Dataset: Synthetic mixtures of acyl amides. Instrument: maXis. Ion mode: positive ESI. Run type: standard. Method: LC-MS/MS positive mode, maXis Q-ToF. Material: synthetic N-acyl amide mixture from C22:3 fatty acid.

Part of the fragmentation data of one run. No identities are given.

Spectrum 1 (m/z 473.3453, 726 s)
123.042 [2.7%], 137.057 [1.8%], 177.089 [2.5%], 181.083 [2.4%], 197.078 [2.7%], 209.080 [3.1%], 211.093 [1.4%], 219.096 [1.2%], 251.126 [1.7%], 255.119 [1.4%], 267.125 [1.3%], 271.115 [1.3%], 283.119 [1.4%], 305.157 [1.5%], 417.227 [1.4%], 417.260 [1.4%], 471.255 [1.6%], 471.326 [3.8%], 473.344 [100.0%]

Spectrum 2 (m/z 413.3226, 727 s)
121.103 [2.1%], 123.042 [5.4%], 179.071 [2.1%], 181.082 [2.8%], 183.060 [3.1%], 209.079 [5.6%], 223.097 [2.5%], 237.107 [2.7%], 255.122 [5.2%], 267.122 [3.4%], 279.122 [2.0%], 283.120 [3.8%], 293.141 [2.5%], 325.164 [4.4%], 411.195 [2.4%], 413.323 [100.0%]

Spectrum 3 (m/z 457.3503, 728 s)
121.065 [2.5%], 123.044 [4.6%], 137.057 [1.4%], 163.075 [1.4%], 179.068 [2.0%], 179.104 [1.4%], 181.080 [2.1%], 183.061 [1.9%], 195.100 [2.6%], 197.080 [1.6%], 209.081 [4.5%], 211.099 [1.4%], 223.091 [1.7%], 235.131 [2.2%], 237.111 [4.1%], 251.128 [2.3%], 253.143 [2.6%], 255.119 [2.9%], 261.135 [1.4%], 267.121 [3.2%], 295.153 [2.1%], 323.150 [1.6%], 325.161 [1.8%], 367.175 [2.2%], 455.219 [1.8%], 455.247 [2.2%], 455.333 [1.5%], 457.351 [100.0%]

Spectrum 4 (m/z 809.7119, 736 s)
177.091 [1.2%], 181.086 [1.1%], 251.128 [1.1%], 320.259 [0.9%], 438.338 [1.2%], 440.352 [21.3%], 441.357 [4.7%], 442.367 [1.3%], 443.398 [4.5%], 444.385 [2.2%], 476.324 [1.8%], 477.338 [1.0%], 478.319 [1.2%], 489.408 [2.7%], 774.641 [15.0%], 775.641 [7.0%], 776.647 [2.4%], 778.664 [1.2%], 806.644 [1.0%], 807.680 [0.9%], 809.712 [100.0%]

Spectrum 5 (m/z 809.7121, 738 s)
195.103 [0.7%], 418.371 [0.9%], 438.344 [1.1%], 440.350 [16.9%], 441.355 [4.0%], 442.364 [1.2%], 443.399 [3.9%], 444.391 [3.0%], 445.389 [1.1%], 476.325 [1.5%], 478.327 [0.7%], 489.404 [2.8%], 774.568 [0.9%], 774.637 [11.2%], 775.640 [5.7%], 776.645 [1.6%], 809.712 [100.0%]

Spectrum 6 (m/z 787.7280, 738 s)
84.082 [33.7%], 129.101 [10.9%], 130.085 [5.0%], 147.114 [9.8%], 226.953 [5.2%], 333.282 [4.7%], 381.274 [19.6%], 382.284 [4.1%], 400.357 [4.7%], 404.389 [21.4%], 405.395 [7.4%], 467.422 [100.0%], 468.424 [31.3%], 691.565 [9.3%], 692.577 [4.0%], 713.544 [4.2%], 769.713 [6.3%], 787.731 [29.7%]
